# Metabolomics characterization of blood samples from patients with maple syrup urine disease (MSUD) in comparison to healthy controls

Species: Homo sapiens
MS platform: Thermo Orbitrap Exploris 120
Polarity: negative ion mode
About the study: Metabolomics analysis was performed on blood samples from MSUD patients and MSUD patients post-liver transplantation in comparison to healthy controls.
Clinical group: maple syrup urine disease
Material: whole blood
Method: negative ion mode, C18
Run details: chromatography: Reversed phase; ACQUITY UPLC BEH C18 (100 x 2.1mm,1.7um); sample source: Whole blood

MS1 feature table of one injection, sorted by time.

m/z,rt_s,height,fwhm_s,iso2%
214.1448,102,6.2e4,2,-
225.0598,102,6.1e4,4,-
190.9484,102,5.8e4,1,-
530.2178,102,5.3e4,4,-
104.0208,102,3.0e5,4,-
470.1964,102,1.7e5,2,-
238.0775,102,1.6e5,2,-
273.1708,102,7.3e4,2,-
268.0828,102,6.2e4,2,-
401.2405,102,6.0e4,2,-
172.0404,102,5.7e4,3,-
252.0448,103,6.9e5,3,-
443.1649,103,6.4e4,2,-
435.1674,103,5.8e4,5,-
213.0153,103,5.2e5,2,-
313.1195,103,2.7e5,2,-
225.0696,103,2.5e5,2,-
229.1445,103,2.4e5,2,-
448.1569,103,1.2e5,4,-
331.1301,103,6.3e4,2,-
233.0671,103,5.2e4,2,-
526.2596,103,5.0e4,2,-
311.9815,103,4.9e4,65,-
255.1139,103,1.8e5,2,-
182.0095,103,1.8e5,3,-
541.2656,103,7.0e4,2,-
243.1238,103,6.8e4,8,-
143.0714,103,6.2e4,5,-
482.0698,103,6.1e4,2,-
360.2392,103,5.1e4,4,-
117.0206,103,4.9e4,4,-
434.1967,104,2.3e5,2,-
115.0765,104,2.1e5,3,-
188.0065,104,1.5e5,1,-
189.1132,104,1.3e5,4,-
299.1865,104,8.1e4,2,-
284.1140,104,7.7e4,2,-
526.9589,104,6.0e4,3,-
528.9559,104,5.1e4,4,-
674.2965,104,4.8e4,4,-
